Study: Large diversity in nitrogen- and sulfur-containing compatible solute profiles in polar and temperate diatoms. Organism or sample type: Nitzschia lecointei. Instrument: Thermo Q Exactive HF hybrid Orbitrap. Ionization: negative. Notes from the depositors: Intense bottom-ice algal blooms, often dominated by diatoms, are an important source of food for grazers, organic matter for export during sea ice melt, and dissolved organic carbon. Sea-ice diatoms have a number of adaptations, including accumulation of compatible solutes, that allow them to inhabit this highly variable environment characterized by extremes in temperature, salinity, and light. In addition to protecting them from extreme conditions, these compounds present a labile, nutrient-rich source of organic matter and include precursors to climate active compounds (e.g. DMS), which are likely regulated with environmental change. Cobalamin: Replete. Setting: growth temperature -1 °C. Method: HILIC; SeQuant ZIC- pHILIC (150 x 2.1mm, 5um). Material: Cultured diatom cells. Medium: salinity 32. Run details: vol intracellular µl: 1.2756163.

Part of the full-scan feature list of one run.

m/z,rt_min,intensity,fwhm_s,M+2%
61.987,1.77,4.8e6,4,-
665.395,1.79,3.0e6,6,12
275.202,1.79,1.8e6,6,-
60.983,1.79,1.1e6,27,-
249.186,1.80,1.1e7,6,2
315.197,1.80,4.4e6,6,-
251.202,1.80,1.2e6,6,-
247.170,1.82,9.6e7,6,1
317.213,1.82,6.7e6,6,3
116.928,1.82,2.6e6,28,-
227.202,1.82,1.5e6,6,-
325.203,1.82,1.5e6,6,-
162.982,1.82,1.0e6,6,-
333.208,1.85,1.4e7,7,3
199.170,1.86,1.3e7,6,-
261.150,1.86,3.7e6,7,-
575.254,1.88,1.0e7,7,5
331.192,1.88,1.1e6,11,-
435.412,1.88,7.9e5,7,-
337.239,1.91,4.1e6,9,4
349.203,1.91,2.9e6,11,-
347.187,1.91,7.6e5,15,-
527.254,1.92,1.4e6,7,-
263.166,1.94,2.6e6,7,-
171.138,1.94,2.3e6,12,-
311.187,1.94,2.3e6,6,-
61.001,1.94,1.1e6,12,-
355.250,1.97,1.2e6,8,-
172.138,1.98,2.5e6,6,-
157.123,2.00,5.4e6,7,-
279.161,2.01,9.7e5,8,-
365.197,2.03,1.7e6,9,-
309.208,2.03,9.9e5,14,-
591.249,2.03,8.3e5,8,-
106.040,2.06,1.1e7,4,-
83.024,2.06,2.0e6,4,-
109.040,2.06,1.7e6,4,-
107.035,2.06,1.5e6,4,-
91.029,2.06,1.4e6,4,-
82.040,2.06,1.4e6,5,-
65.013,2.06,1.1e6,14,-
132.056,2.06,8.2e5,8,-
92.024,2.06,7.8e5,5,-
143.107,2.09,2.6e6,8,-
607.244,2.11,8.9e5,8,-
61.000,2.12,1.2e6,38,-
61.987,2.14,4.8e6,16,-
223.134,2.15,1.7e6,6,-
351.218,2.15,1.5e6,7,-
129.091,2.21,1.2e6,6,-
116.927,2.26,2.1e6,10,-
201.149,2.27,1.8e6,6,-
107.035,2.27,9.3e5,6,-
61.002,2.27,7.8e5,5,-
61.987,2.29,4.7e6,6,-
60.983,2.35,1.2e6,16,-
61.987,2.37,4.8e6,7,-
61.001,2.40,1.1e6,10,-
115.075,2.44,3.1e6,6,-
116.928,2.44,2.0e6,19,-
60.983,2.61,1.0e6,19,-
61.987,2.63,4.8e6,10,-
193.087,2.66,2.0e6,6,-
173.118,2.66,7.9e5,5,-
91.021,2.67,6.9e6,5,-
124.990,2.67,2.0e6,5,-
96.959,2.67,9.9e5,8,-
237.125,2.67,9.8e5,5,-
121.028,2.69,2.0e7,4,-
645.314,2.69,4.4e6,4,-
209.045,2.69,3.6e6,4,-
318.102,2.69,3.4e6,4,-
101.060,2.69,3.2e6,4,-
307.156,2.69,1.0e6,4,-
74.990,2.69,8.5e5,5,-
365.197,2.69,8.3e5,4,-
367.213,2.69,7.8e5,5,-
397.187,2.69,7.5e5,4,-
172.061,2.70,1.5e6,4,-
357.062,2.70,1.4e6,4,-
129.055,2.70,1.0e6,4,-
107.035,2.75,1.8e6,5,-
109.040,2.75,1.4e6,5,-
91.029,2.75,1.1e6,5,-
145.051,2.75,7.7e5,6,-
60.983,2.76,1.3e6,9,-
166.054,2.78,1.4e6,477,-
60.983,2.84,1.3e6,26,-
61.001,2.89,1.2e6,25,-
114.935,2.90,8.3e5,51,-
337.907,2.90,8.1e5,29,-
61.002,2.93,7.8e5,4,-
106.040,2.96,5.8e6,9,-
107.035,2.96,1.2e6,9,-
132.056,2.96,7.6e5,8,-
83.024,3.01,1.5e6,9,-
61.987,3.03,4.8e6,18,-
60.983,3.03,8.0e5,8,-
61.000,3.07,1.1e6,27,-
61.987,3.26,4.8e6,14,-
116.927,3.27,1.5e6,6,-
60.983,3.32,1.2e6,8,-
61.000,3.40,1.1e6,29,-
61.987,3.44,4.7e6,9,-
83.024,3.47,1.7e6,4,-
109.040,3.47,9.6e5,8,-
82.040,3.47,7.4e5,4,-
106.040,3.50,7.4e6,4,-
82.953,3.50,1.3e6,20,-
107.035,3.50,1.3e6,9,-
60.983,3.50,1.2e6,13,-
91.029,3.50,8.9e5,7,-
132.056,3.50,8.8e5,7,-
248.973,3.55,3.2e7,539,-
106.040,3.55,3.9e6,5,-
60.983,3.75,1.2e6,10,-
116.928,3.83,1.5e6,39,-
83.024,3.86,1.4e6,15,-
60.967,3.87,7.9e5,5,-
106.040,3.92,4.1e6,10,-
60.983,3.98,1.1e6,19,-
106.040,4.04,3.3e6,5,-
61.000,4.04,1.1e6,32,-
61.987,4.12,1.1e8,18,-
209.949,4.12,1.1e7,25,14
146.965,4.12,2.0e6,28,-
60.983,4.12,9.6e5,13,-
248.894,4.12,8.0e5,16,-
63.991,4.14,9.5e5,18,-
107.035,4.15,1.2e6,3,-
132.056,4.15,9.2e5,3,-
61.996,4.15,9.2e5,496,-
106.040,4.17,7.0e6,3,-
109.040,4.17,8.8e5,4,-
91.029,4.17,7.3e5,3,-
61.001,4.28,1.1e6,24,-
60.983,4.31,1.1e6,10,-
60.983,4.37,1.1e6,8,-
60.983,4.45,1.1e6,6,-
249.977,4.51,8.9e5,350,-
106.040,4.52,6.8e6,7,-
60.983,4.52,1.2e6,7,-
109.040,4.52,1.1e6,7,-
82.040,4.52,1.1e6,4,-
65.013,4.52,9.6e5,5,-
91.029,4.52,8.8e5,7,-
132.056,4.52,7.9e5,6,-
179.087,4.60,2.2e6,41,-
61.002,4.60,8.8e5,4,-
61.001,4.74,7.3e5,19,-
106.040,4.82,4.0e6,4,-
107.035,4.83,1.0e6,7,-
61.987,4.85,5.3e6,9,-
116.928,4.93,1.3e6,69,-
60.983,4.94,1.2e6,16,-
61.987,5.05,5.4e6,7,-
106.040,5.06,7.5e6,5,-
83.024,5.06,1.8e6,18,-
109.040,5.06,1.5e6,7,-
107.035,5.06,1.2e6,10,-
82.040,5.06,1.0e6,8,-
132.056,5.06,1.0e6,4,-
91.029,5.06,8.5e5,8,-
65.013,5.06,7.4e5,6,-
60.983,5.08,1.2e6,10,-
61.000,5.13,1.2e6,45,-
255.233,5.14,1.3e6,272,-
106.040,5.16,6.0e6,4,-
107.035,5.16,1.1e6,4,-
89.023,5.16,9.4e5,53,-
61.987,5.19,5.0e6,13,-
60.967,5.19,7.5e5,13,-
60.983,5.20,1.1e6,11,-
61.000,5.30,1.1e6,26,-
61.987,5.34,4.9e6,5,-
61.987,5.40,4.9e6,5,-
106.040,5.44,5.1e6,5,-
83.024,5.44,1.5e6,7,-
107.035,5.44,9.8e5,5,-
134.046,5.48,9.7e5,22,-
61.987,5.53,4.9e6,6,-
106.040,5.60,8.3e6,4,-
83.024,5.60,2.7e6,4,-
107.035,5.60,1.6e6,4,-
109.040,5.60,1.5e6,4,-
82.040,5.60,1.1e6,4,-
91.029,5.60,1.1e6,4,-
60.982,5.60,9.9e5,9,-
65.013,5.60,9.5e5,4,-
132.056,5.60,8.6e5,4,-
145.051,5.60,8.3e5,4,-
61.987,5.64,5.0e6,19,-
61.000,5.68,1.2e6,29,-
60.967,5.70,7.4e5,5,-
60.983,5.71,1.2e6,10,-
61.115,5.77,7.4e5,6,-
106.040,5.79,7.2e6,4,-
83.024,5.79,1.8e6,4,-
107.035,5.79,1.4e6,4,-
109.040,5.79,1.1e6,4,-
91.029,5.79,9.5e5,4,-
82.040,5.79,9.2e5,5,-
65.013,5.79,7.6e5,9,-
61.000,5.87,1.1e6,73,-
116.928,5.87,1.0e6,21,-
60.983,5.91,1.1e6,10,-
61.115,5.98,7.3e5,6,-
61.987,5.99,5.1e6,18,-
60.983,6.08,1.1e6,21,-
106.040,6.13,5.7e6,7,-
107.035,6.13,7.6e5,17,-
61.987,6.19,4.9e6,7,-
61.001,6.30,1.1e6,6,-
61.987,6.32,5.1e6,19,-
60.983,6.33,8.8e5,13,-
60.983,6.41,8.9e5,3,-
60.983,6.46,9.8e5,12,-
76.969,6.49,9.0e5,322,-
116.928,6.50,9.6e5,28,-
61.001,6.59,9.6e5,4,-
106.040,6.62,4.9e6,11,-
107.035,6.62,1.1e6,6,-
132.056,6.62,8.9e5,5,-
60.983,6.62,8.8e5,6,-
60.983,6.70,1.2e6,21,-
128.034,6.89,3.8e6,36,-
60.983,6.95,1.1e6,5,-
180.842,6.97,1.9e6,59,-
140.918,6.98,2.3e6,16,-
78.918,7.03,3.5e7,43,-
80.916,7.05,4.1e7,43,-
60.008,7.05,1.7e6,75,-
303.682,7.05,9.3e5,74,-
301.684,7.05,7.7e5,73,-
61.987,7.06,3.1e6,7,-
140.918,7.08,2.4e6,30,-
142.916,7.09,2.4e6,47,-
83.024,7.09,1.3e6,10,-
106.040,7.11,3.6e6,7,-
61.000,7.17,1.1e6,18,-
178.844,7.20,1.8e6,60,-
60.983,7.23,1.1e6,7,-
106.040,7.28,3.2e6,15,-
60.983,7.31,1.2e6,5,-
61.987,7.37,2.9e6,6,-
182.824,7.39,1.0e6,49,-
61.001,7.45,1.1e6,10,-
61.987,7.56,3.0e6,8,-
60.992,7.59,6.3e8,515,1
61.987,7.63,2.8e6,4,-
60.983,7.65,1.1e6,28,-
94.980,7.68,8.0e6,302,-
311.012,7.68,2.8e6,12,-
128.034,7.71,2.4e6,55,-
61.987,7.72,3.0e6,10,-
60.008,7.78,2.1e6,56,-
61.001,7.78,1.2e6,30,-
428.091,7.81,4.0e6,11,8
60.983,7.87,1.1e6,5,-
106.040,7.89,4.6e6,7,-
107.035,7.89,1.4e6,6,-
83.024,7.89,1.3e6,9,-
109.040,7.89,1.0e6,7,-
132.056,7.89,9.6e5,6,-
91.029,7.89,7.5e5,6,-
178.072,7.92,2.3e6,15,-
60.984,7.92,1.0e6,20,-
116.071,7.93,2.6e6,15,-
61.000,7.95,1.1e6,28,-
134.894,8.03,1.9e6,8,-
136.891,8.08,8.1e5,54,-
61.001,8.08,7.8e5,6,-
106.040,8.09,5.3e6,5,-
60.983,8.09,8.4e5,15,-
134.894,8.15,2.5e6,21,-
60.967,8.17,7.5e5,8,-
311.012,8.22,2.3e6,27,-
332.994,8.31,1.2e6,37,10
96.969,8.40,2.7e6,17,-
61.001,8.40,7.6e5,17,-
134.894,8.43,2.5e6,29,-
79.956,8.48,1.1e6,37,-
132.056,8.56,9.0e5,5,-
98.966,8.59,1.4e6,30,-
107.035,8.65,9.9e5,25,-
79.956,8.72,1.3e6,12,-
98.966,8.75,1.5e6,8,-
98.966,8.79,1.7e6,5,-
79.956,8.79,1.5e6,5,-
156.001,8.84,1.6e6,63,-
157.005,8.86,1.9e6,64,-
92.927,8.92,8.1e5,39,-
155.001,8.93,2.0e8,63,5
79.956,8.93,1.6e6,8,-
136.990,8.95,1.3e6,62,-
61.987,8.97,1.9e6,9,-
98.966,8.97,1.7e6,8,-
61.987,9.09,1.8e6,5,-
92.927,9.09,8.9e5,10,-
212.948,9.11,1.1e6,53,49
83.024,9.12,8.6e5,4,-
94.924,9.17,7.5e5,7,-
92.927,9.35,1.1e6,25,-
94.924,9.35,8.0e5,17,-
61.987,9.39,1.8e6,4,-
128.891,9.41,3.6e6,21,-
70.945,9.41,1.0e6,32,-
130.888,9.42,4.2e6,21,38
61.987,9.46,2.0e6,4,-
72.942,9.47,9.7e5,28,-
96.969,9.48,5.3e6,72,-
106.040,9.50,7.3e6,4,-
107.035,9.50,1.6e6,4,-
79.956,9.50,1.1e6,13,-
132.056,9.50,9.9e5,4,-
155.017,9.50,8.7e5,9,-
145.051,9.50,8.3e5,4,-
154.017,9.53,1.4e8,12,1
61.987,9.53,2.2e6,4,-
167.013,9.54,3.9e7,17,4
114.055,9.54,2.5e6,17,-
98.966,9.54,2.2e6,40,-
208.934,9.54,8.4e5,10,-
163.024,9.56,9.6e5,13,-
106.040,9.57,4.9e6,4,-
322.039,9.57,3.0e6,10,9
129.018,9.59,7.1e6,12,-
309.044,9.59,3.5e6,10,11
191.019,9.59,3.2e6,12,-
85.028,9.59,7.6e5,11,-
165.040,9.60,1.0e6,9,-
135.029,9.63,2.6e7,17,1
106.040,9.65,1.0e7,5,-
107.035,9.65,2.5e6,5,-
132.056,9.65,1.6e6,5,-
65.013,9.65,1.5e6,4,-
91.029,9.65,1.2e6,4,-
145.051,9.65,1.1e6,5,-
60.983,9.65,1.0e6,11,-
92.024,9.65,8.2e5,4,-
121.051,9.65,7.9e5,4,-
131.035,9.65,7.8e5,4,-
163.062,9.65,7.3e5,4,-
136.051,9.65,7.3e5,4,-
61.987,9.68,2.8e6,9,-
60.983,9.76,1.1e6,5,-
61.987,9.77,2.9e6,8,-
60.967,9.83,7.3e5,7,-
65.013,9.85,1.3e6,8,-
145.051,9.85,9.7e5,4,-
92.024,9.85,8.4e5,4,-
60.983,9.90,1.2e6,10,-
61.987,9.96,3.2e6,10,-
115.003,10.05,1.9e6,16,-
61.001,10.07,1.2e6,30,-
60.983,10.07,1.1e6,15,-
245.043,10.13,7.0e7,13,1
60.984,10.16,8.5e5,12,-
61.000,10.20,1.2e6,40,-
106.040,10.24,7.0e6,7,-
109.040,10.24,1.8e6,4,-
83.024,10.24,1.6e6,7,-
65.013,10.24,1.0e6,6,-
91.029,10.24,9.3e5,7,-
145.051,10.24,8.8e5,4,-
61.115,10.26,7.8e5,11,-
71.013,10.29,3.9e6,15,-
286.189,10.30,9.7e5,14,-
195.051,10.32,2.9e7,12,1
128.032,10.36,1.4e6,15,-
60.983,10.39,1.1e6,10,-
165.040,10.40,1.7e6,16,-
118.050,10.42,1.2e6,19,-
60.982,10.42,1.1e6,5,-
60.967,10.42,9.1e5,5,-
325.114,10.43,1.0e6,9,-
60.983,10.46,7.7e5,7,-
253.093,10.51,1.7e7,13,2
60.983,10.52,1.1e6,7,-
107.035,10.55,2.0e6,4,-
83.024,10.55,1.5e6,4,-
109.040,10.55,1.4e6,4,-
65.013,10.55,8.1e5,5,-
234.135,10.61,3.7e6,12,-
175.061,10.63,4.4e6,11,-
106.040,10.65,6.8e6,6,-
107.035,10.65,2.2e6,6,-
109.040,10.65,1.7e6,6,-
83.024,10.65,1.6e6,6,-
60.983,10.65,1.1e6,4,-
145.051,10.65,1.0e6,5,-
91.029,10.65,9.5e5,5,-
65.013,10.65,8.6e5,5,-
76.969,10.70,2.2e6,31,-
61.000,10.70,1.2e6,27,-
61.987,10.71,3.1e6,8,-
60.984,10.71,8.3e5,5,-
94.980,10.73,1.5e7,33,-
95.979,10.73,8.3e5,25,-
121.028,10.74,2.1e6,9,-
